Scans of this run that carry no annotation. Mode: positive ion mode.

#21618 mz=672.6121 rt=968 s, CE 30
113.060:999 133.086:566 89.060:481 83.049:386 173.083:339 97.102:332 75.064:281 332.315:281

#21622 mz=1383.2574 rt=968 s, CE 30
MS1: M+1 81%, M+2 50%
660.063:999 813.604:962 165.299:725 300.058:698

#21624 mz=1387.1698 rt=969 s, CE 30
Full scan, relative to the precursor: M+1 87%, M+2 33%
577.558:999 325.274:586 294.837:333 265.262:268

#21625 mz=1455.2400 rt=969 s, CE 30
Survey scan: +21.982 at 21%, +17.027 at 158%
178.156:999 181.353:946 555.689:897 401.914:880 167.607:879

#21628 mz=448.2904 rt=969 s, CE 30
88.112:999 93.870:439 104.112:390 210.025:383 123.080:362

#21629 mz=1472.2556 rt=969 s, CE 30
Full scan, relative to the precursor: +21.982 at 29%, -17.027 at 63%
184.074:999 615.572:930 616.577:791 325.274:569 267.881:305 577.552:298 1057.355:296 1021.398:291 200.957:270 377.092:269

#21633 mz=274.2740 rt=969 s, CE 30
274.274:999 193.122:270 239.127:205 113.059:159 89.072:128 116.937:123

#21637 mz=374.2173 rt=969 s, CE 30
88.112:999 205.804:719 291.143:646 100.064:511 84.075:497

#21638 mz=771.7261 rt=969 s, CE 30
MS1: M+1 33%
184.073:999 631.565:118 251.256:70 250.253:52

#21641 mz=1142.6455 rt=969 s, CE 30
119.085:999 613.304:175 179.980:167 250.651:160

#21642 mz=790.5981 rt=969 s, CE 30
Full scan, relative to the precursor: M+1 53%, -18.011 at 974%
184.073:999 251.258:106 250.254:82 252.260:77 185.077:76 590.570:59 89.039:41 89.060:39 671.645:39 415.747:37 297.926:34 112.005:31 133.087:31

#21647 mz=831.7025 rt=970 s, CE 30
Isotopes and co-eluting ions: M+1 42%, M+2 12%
250.253:999 184.073:799 588.573:464 606.585:260 238.253:209 590.586:153 576.575:149 185.077:134 768.628:115 268.264:104 120.064:78 662.096:77 90.116:77 439.922:70

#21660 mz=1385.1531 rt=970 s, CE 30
325.274:999 230.936:351 775.512:300 605.599:293

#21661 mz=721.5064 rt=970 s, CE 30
580.564:999 85.101:848 579.565:759 721.513:419 578.568:408 124.831:297 245.994:297 251.096:275

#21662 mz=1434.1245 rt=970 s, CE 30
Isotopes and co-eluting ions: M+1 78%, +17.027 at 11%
577.555:999 325.274:749 392.293:250 326.277:246 578.566:94 575.533:91 849.083:68

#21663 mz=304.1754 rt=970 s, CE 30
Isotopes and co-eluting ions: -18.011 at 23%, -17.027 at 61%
200.108:999 74.217:939 66.961:926 67.691:892 52.620:891 96.321:873 207.472:826

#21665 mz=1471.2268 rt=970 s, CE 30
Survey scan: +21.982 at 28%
615.575:999 184.073:672 325.275:579 419.151:442 689.929:407 178.127:398

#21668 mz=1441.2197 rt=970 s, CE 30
184.073:999 293.394:603

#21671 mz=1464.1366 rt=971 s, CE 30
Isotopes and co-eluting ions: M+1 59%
605.548:999 577.560:462 606.551:356 275.697:322 438.276:284 904.963:273 184.074:262

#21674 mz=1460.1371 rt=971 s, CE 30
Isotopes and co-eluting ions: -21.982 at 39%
577.557:999 339.288:383 151.085:281 551.478:276

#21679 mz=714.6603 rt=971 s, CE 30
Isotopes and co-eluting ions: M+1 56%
113.060:999 395.316:839 173.081:464 85.065:463 250.251:431 201.166:393 95.085:370 159.101:324 224.151:315 514.158:282 567.799:276 286.338:272

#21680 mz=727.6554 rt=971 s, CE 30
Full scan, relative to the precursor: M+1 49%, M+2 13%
337.272:999 242.841:846 488.839:737 474.770:695

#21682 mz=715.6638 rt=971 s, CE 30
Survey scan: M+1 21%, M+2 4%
325.273:999 392.292:183 294.315:63 95.085:55 121.101:43 307.300:43 135.117:42 97.101:40 83.085:38 81.070:35 109.101:35

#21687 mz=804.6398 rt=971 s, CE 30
184.073:999 185.076:100 86.096:35

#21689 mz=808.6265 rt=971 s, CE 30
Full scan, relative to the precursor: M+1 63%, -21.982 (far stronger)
808.626:999 184.074:66 725.980:15 185.078:14 422.752:12 407.449:12 308.999:10 163.862:9

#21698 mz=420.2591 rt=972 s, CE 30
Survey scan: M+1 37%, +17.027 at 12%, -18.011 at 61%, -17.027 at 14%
59.060:999 116.840:629 153.089:588 179.316:579 202.328:562 134.556:548

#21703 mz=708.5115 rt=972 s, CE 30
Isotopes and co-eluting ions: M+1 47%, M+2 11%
551.328:999 607.393:788 495.265:727 663.455:330 439.201:117 442.277:79 85.028:74 519.196:67 350.735:66

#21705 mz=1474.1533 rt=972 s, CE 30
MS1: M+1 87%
615.569:999 577.555:771 616.573:386 325.273:295 838.506:231 799.598:177 1153.818:173 1459.707:167

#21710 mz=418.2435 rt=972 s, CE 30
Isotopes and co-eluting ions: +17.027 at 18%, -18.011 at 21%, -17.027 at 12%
119.650:999 88.112:976 50.533:870 65.403:862 144.512:785 121.276:754 67.206:751 68.457:744 54.853:740 147.492:712 169.919:691 137.795:688

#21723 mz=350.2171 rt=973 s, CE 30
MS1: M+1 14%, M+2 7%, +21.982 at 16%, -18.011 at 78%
217.173:999 322.731:997 233.918:973 88.625:856

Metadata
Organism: Caenorhabditis elegans
MS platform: Thermo Orbitrap ID-X Tribrid
Method: positive mode lipidomics, C18
Genotype: wild type
Medium: NGM plates with OP50, 51 mM NaCl
Time: day 1 adult
Material: whole worms (day 1 adults)
Run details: sample source: C.Elegans tissue
Project: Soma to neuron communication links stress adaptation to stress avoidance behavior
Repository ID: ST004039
